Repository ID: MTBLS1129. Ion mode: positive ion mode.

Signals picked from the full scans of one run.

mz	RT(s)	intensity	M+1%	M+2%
933.727	249	3.8e3	-	-
623.890	250	4.1e3	-	-
616.562	250	3.9e3	-	-
375.235	250	5.2e3	-	-
631.062	250	4.0e3	-	-
255.942	252	1.1e4	-	-
213.145	252	5.7e3	-	-
471.183	253	2.6e4	20	-
357.138	253	5.0e3	-	-
126.994	253	4.1e3	-	-
266.170	254	8.2e3	-	-
226.178	254	8.2e3	-	-
382.153	254	1.1e4	-	-
315.134	255	3.8e3	-	-
236.999	255	5.3e3	-	-
247.244	256	1.9e4	-	-
439.161	256	6.0e3	-	-
470.137	257	5.9e3	-	-
472.134	257	5.4e3	-	-
479.144	257	3.5e4	19	105
202.216	257	1.0e4	-	-
761.592	257	4.4e3	-	-
290.073	258	1.0e4	-	-
398.340	258	7.5e3	-	-
126.990	258	4.4e3	-	-
282.903	258	3.8e3	-	-
292.073	258	4.6e3	-	-
353.227	259	9.4e3	18	-
369.193	259	5.4e3	-	-
126.994	260	4.4e3	-	-
199.182	261	2.9e4	-	-
262.236	261	1.3e4	-	-
255.942	263	1.2e4	-	-
226.215	263	4.4e3	-	-
177.951	264	5.1e3	-	-
761.586	264	3.9e3	-	-
163.075	264	4.1e3	-	-
245.135	264	4.1e3	-	-
246.151	264	1.3e4	14	-
229.139	264	3.9e3	-	-
216.098	265	5.4e3	-	-
126.994	265	5.0e3	-	-
257.979	265	3.8e3	-	-
181.086	266	1.7e4	-	-
210.185	266	4.5e3	-	-
177.951	268	5.6e3	-	-
761.591	268	3.8e3	-	-
177.955	268	5.2e3	-	-
126.990	268	5.0e3	-	-
318.878	271	1.4e4	-	-
316.054	271	1.3e4	-	-
188.918	271	1.3e4	-	-
101.950	271	1.2e4	-	-
231.907	271	8.9e3	-	-
273.953	271	4.8e3	-	-
353.247	271	7.6e3	-	-
90.526	271	5.2e3	-	-
371.258	271	4.0e3	-	-
243.631	271	3.8e3	-	-
181.121	272	4.4e3	-	-
126.993	273	4.6e3	-	-
261.110	274	4.8e3	-	-
557.216	274	8.0e3	33	-
103.955	274	3.8e3	-	-
272.933	275	8.8e3	-	-
218.974	275	3.8e3	-	-
236.999	275	5.8e3	-	-
261.107	276	4.4e3	-	-
255.945	276	1.3e4	-	-
605.549	276	4.1e3	-	-
229.139	277	3.7e3	-	-
367.135	277	6.7e3	-	-
761.587	277	4.0e3	-	-
130.967	278	3.0e4	-	-
219.899	278	3.9e3	-	-
255.010	278	3.9e3	-	-
250.177	278	3.0e4	13	-
761.576	278	4.0e3	-	-
255.942	279	1.3e4	-	-
272.936	279	8.9e3	-	-
272.933	280	8.8e3	-	-
279.092	280	1.1e4	-	-
177.951	280	6.0e3	-	-
301.074	280	4.8e3	-	-
399.768	282	4.1e3	-	-
271.188	282	1.1e4	-	-
247.176	283	4.9e3	-	-
141.957	283	4.7e3	-	-
292.153	284	2.1e4	18	-
236.999	284	6.3e3	-	-
583.253	284	4.3e3	-	-
158.027	285	3.3e4	-	-
255.942	285	1.3e4	-	-
147.035	286	5.4e3	-	-
469.147	286	4.8e3	27	-
272.933	286	9.3e3	-	-
176.554	286	4.1e3	-	-
255.013	286	3.8e3	-	-
359.288	287	4.8e3	-	-
206.190	287	3.9e3	-	-
257.975	288	3.9e3	-	-
761.578	288	3.8e3	-	-
225.911	288	3.9e3	-	-
760.581	289	8.2e3	-	-
491.234	289	5.1e3	27	-
233.130	290	6.3e3	-	-
244.638	290	1.5e4	34	-
353.157	290	7.9e3	-	-
493.244	290	7.6e3	25	-
431.274	290	6.9e3	-	-
235.630	290	6.3e3	-	-
337.251	290	3.9e3	-	-
224.124	290	1.4e4	31	-
447.241	290	1.0e4	22	-
488.269	290	4.0e3	-	-
226.628	291	4.0e3	-	-
309.132	292	2.0e4	13	-
365.273	292	5.4e3	-	-
240.232	292	4.2e3	-	-
343.296	292	3.9e3	-	-
255.153	292	4.7e3	-	-
219.899	292	3.8e3	-	-
177.953	293	5.4e3	-	-
255.942	293	1.3e4	-	-
274.442	294	2.2e4	-	-
256.954	294	4.2e3	-	-
299.183	294	3.4e4	13	-
255.945	294	1.3e4	-	-
347.265	294	6.6e3	-	-
171.139	294	3.9e3	-	-
414.299	294	6.9e3	31	-
272.936	295	8.5e3	-	-
229.139	295	4.1e3	-	-
208.943	296	6.7e3	-	-
288.291	296	6.5e3	-	-
491.234	296	4.3e3	28	-
218.151	296	6.3e3	-	-
255.942	296	1.3e4	-	-
344.217	298	5.9e3	-	-
399.769	298	3.9e3	-	-
583.252	299	4.4e3	-	-
245.077	299	7.0e3	-	-
385.304	299	5.8e3	-	-
229.142	300	4.3e3	-	-
231.904	300	6.5e3	-	-
188.919	301	1.4e4	-	-
318.878	301	1.4e4	-	-
231.908	301	1.0e4	-	-
77.038	301	6.3e3	-	-
192.939	301	5.1e3	-	-
100.110	301	4.6e3	-	-
255.945	301	1.5e4	-	-
126.990	301	5.6e3	-	-
126.102	301	4.2e3	-	-
272.257	301	1.0e4	-	-
229.139	301	4.1e3	-	-
254.246	302	7.7e3	-	-
260.235	302	4.3e3	-	-
272.933	303	9.0e3	-	-
158.961	304	1.2e4	-	-
443.234	305	4.5e3	-	-
308.125	306	4.0e3	-	-
286.144	306	1.1e4	-	-
318.107	306	1.3e4	16	48
535.205	307	2.3e4	23	104
318.104	307	1.3e4	17	50
255.945	308	1.3e4	-	-
218.151	308	6.4e3	16	-
256.954	308	3.9e3	-	-
160.986	308	7.5e3	-	-
254.249	309	3.3e4	17	-
290.945	309	4.3e3	-	-
214.252	309	2.1e4	-	-
627.529	309	4.7e3	-	-
350.987	310	7.9e3	-	-
348.988	310	7.8e3	-	-
327.007	310	4.4e3	-	-
329.002	310	3.9e3	-	-
480.350	311	8.2e3	27	-
419.242	311	3.8e3	-	-
256.299	312	8.2e3	-	-
327.179	312	4.2e3	-	-
462.342	312	2.0e4	24	-
484.323	312	4.8e3	-	-
288.287	312	4.0e3	-	-
230.246	313	3.1e4	15	-
228.267	313	6.6e3	-	-
344.277	314	7.0e3	-	-
282.903	315	4.3e3	-	-
126.990	315	5.5e3	-	-
272.933	316	8.8e3	-	-
238.216	316	6.2e3	-	-
603.536	316	4.6e3	-	-
462.342	317	1.3e4	-	-
839.464	317	1.0e4	-	-
839.661	317	8.3e3	-	-
236.999	317	5.9e3	-	-
847.249	317	4.8e3	-	-
839.264	317	7.6e3	25	-
847.052	317	6.4e3	-	-
839.868	317	5.9e3	-	-
846.853	317	4.7e3	-	-
839.064	317	4.0e3	-	-
177.949	318	4.3e3	-	-
231.904	318	6.4e3	-	-
177.952	319	4.7e3	-	-
255.945	319	1.3e4	-	-
174.127	319	2.2e4	13	-
298.274	319	1.7e4	18	-
320.256	319	1.1e4	-	-
324.234	320	1.6e4	23	-
217.104	321	3.8e3	-	-
168.028	321	4.6e3	-	-
168.024	321	4.9e3	-	-
282.903	321	4.5e3	-	-
256.954	322	3.9e3	-	-
231.907	323	6.7e3	-	-
464.358	324	2.6e4	23	-
272.936	324	8.6e3	-	-
358.295	324	6.2e3	-	-
486.338	324	5.2e3	-	-
453.166	325	7.6e3	26	-
126.990	325	5.2e3	-	-
437.192	325	2.6e4	22	5
415.210	325	8.3e3	26	-
627.533	325	5.5e3	-	-
229.139	325	4.3e3	-	-
268.264	326	1.6e4	-	-
429.369	326	2.3e4	25	-
346.199	327	1.8e4	19	-
256.954	327	3.8e3	-	-
230.122	327	7.4e3	-	-
521.217	327	6.7e3	-	-
159.076	327	1.2e4	-	-
325.138	327	1.1e4	17	-
307.127	327	1.1e4	17	-
482.324	327	7.3e3	-	-
459.632	327	7.1e3	-	-
492.310	328	5.4e3	32	-
272.936	328	7.9e3	-	-
466.282	328	4.6e3	35	-
282.907	328	4.0e3	-	-
395.325	329	4.2e3	27	-
337.234	329	6.1e3	21	-
293.207	330	7.1e3	18	-
468.306	330	2.8e4	21	-
253.633	330	8.2e3	-	-
104.106	330	5.3e3	-	-
457.230	330	1.3e4	23	-
298.043	331	3.6e4	-	-
88.952	331	2.7e4	-	-
362.889	331	2.6e4	-	-
188.919	331	1.5e4	-	-
231.907	331	9.8e3	-	-
100.110	331	5.6e3	-	-
77.037	331	4.4e3	-	-
81.520	331	2.4e4	-	-
539.209	331	1.2e4	24	-
318.299	332	3.6e4	17	-
255.945	332	1.4e4	-	-
258.278	332	5.6e3	19	-
272.933	332	8.7e3	-	-
177.954	332	4.5e3	-	-
531.267	332	6.2e3	30	-
272.200	333	1.8e4	-	-
126.992	333	5.2e3	-	-
256.168	333	5.0e3	22	-
459.378	333	7.2e3	30	-
282.903	333	4.2e3	-	-
288.197	334	8.8e3	-	-
229.139	335	4.2e3	-	-
455.384	335	9.8e3	26	-
177.951	336	4.2e3	-	-
426.262	336	2.4e4	20	-
237.002	336	5.4e3	-	-
232.609	336	4.4e3	-	-
346.310	336	1.3e4	26	-
382.313	337	1.4e4	23	-
175.133	337	7.5e3	-	-
249.042	337	5.8e3	-	-
399.074	337	2.5e4	23	4
353.078	337	2.5e4	19	8
382.318	337	1.2e4	26	-
105.033	337	1.0e4	-	-
416.063	337	9.1e3	-	-
197.551	337	8.0e3	25	-
186.042	337	7.9e3	17	-
383.095	337	4.3e3	34	-
490.290	338	2.1e4	23	-
552.259	338	1.6e4	29	-
468.531	338	1.6e4	-	-
262.637	338	9.7e3	-	-
295.608	338	9.4e3	32	-
282.277	338	8.1e3	-	-
569.250	338	6.0e3	-	-
603.533	338	5.2e3	-	-
450.297	338	4.3e3	-	-
177.955	338	5.1e3	-	-
263.198	338	5.1e3	-	-
263.201	339	4.8e3	-	-
476.274	339	8.4e3	24	-
229.142	339	3.8e3	-	-
237.002	339	5.1e3	-	-
452.276	340	9.9e3	25	-
311.258	340	6.2e3	-	-
350.254	340	5.0e3	33	-
282.903	340	4.0e3	-	-
278.638	340	9.5e3	-	-
500.276	340	8.4e3	31	-
278.641	341	9.5e3	-	-
494.323	341	2.5e4	23	-
542.322	341	1.3e4	28	-
228.270	341	2.3e4	-	-
290.639	341	5.1e3	26	-
126.990	342	5.2e3	-	-
126.994	342	4.9e3	-	-
241.178	342	3.8e3	-	-
315.233	343	2.8e4	19	-
266.284	343	9.3e3	19	-
322.270	343	3.3e4	18	3
252.269	343	1.9e4	18	-
264.268	343	1.3e4	-	-
282.583	343	1.2e4	-	-
306.295	343	3.9e3	-	-
232.927	343	6.7e3	-	-
272.933	344	8.6e3	-	-
229.139	344	4.2e3	-	-
149.059	345	1.1e4	-	-
412.281	345	5.5e3	-	-
416.338	346	1.9e4	23	-
445.338	346	5.4e3	27	-
454.327	346	4.8e3	25	-
603.540	346	4.7e3	-	-
218.151	346	4.4e3	-	-
358.166	346	3.9e3	-	-
410.267	346	1.6e4	20	-
474.255	346	1.4e4	26	-
242.282	346	1.1e4	19	-
760.587	346	8.1e3	-	-
246.116	346	4.8e3	-	-
245.615	347	1.8e4	23	-
447.182	347	1.8e4	19	-
490.223	347	1.4e4	21	-
434.265	347	1.1e4	26	-
311.257	347	1.0e4	24	-
325.198	347	5.2e3	-	-
236.999	348	4.9e3	-	-
516.306	348	2.7e4	22	-
494.551	348	1.2e4	-	-
595.266	348	4.7e3	32	-
275.644	348	4.6e3	-	-
267.139	348	1.8e4	20	-
578.274	348	1.4e4	-	-
308.615	348	7.3e3	-	-
258.650	348	5.7e3	23	-
579.285	348	4.4e3	24	-
446.329	348	4.2e3	29	-
199.187	349	6.6e3	-	-
304.300	349	2.6e4	19	-
258.278	349	1.1e4	-	-
456.305	349	6.0e3	-	-
482.325	350	3.4e4	21	4
255.193	350	3.2e4	-	-
260.638	350	7.5e3	-	-
256.302	350	5.9e3	-	-
256.299	351	7.2e3	-	-
73.532	351	5.3e3	-	-
272.933	351	7.5e3	-	-
322.294	351	5.9e3	20	-
282.903	351	4.3e3	-	-
325.198	351	5.4e3	20	-
450.290	351	4.3e3	-	-
343.245	352	2.3e4	21	-
511.157	352	1.7e4	25	-
321.262	352	1.4e4	-	-
527.130	352	9.7e3	26	13
324.286	352	7.2e3	-	-
229.142	352	3.8e3	-	-
415.353	353	1.2e4	24	-
218.148	353	4.6e3	-	-
385.277	353	4.2e3	-	-
337.274	353	3.4e4	20	6
473.199	353	1.3e4	23	-
344.314	353	1.2e4	20	-
526.292	353	1.1e4	-	-
258.623	353	9.0e3	-	-
500.272	353	7.8e3	27	-
258.626	353	8.6e3	-	-
603.540	353	4.2e3	-	-
361.271	354	8.2e3	-	-
61.008	354	7.8e3	-	-
237.002	354	4.7e3	-	-
280.146	354	2.3e4	23	-
568.339	354	1.9e4	31	6
604.290	354	1.8e4	37	-
502.293	354	1.5e4	-	-
330.121	354	4.3e3	48	-
520.575	355	1.9e4	-	-
321.624	355	1.2e4	32	-
319.194	355	8.7e3	19	-
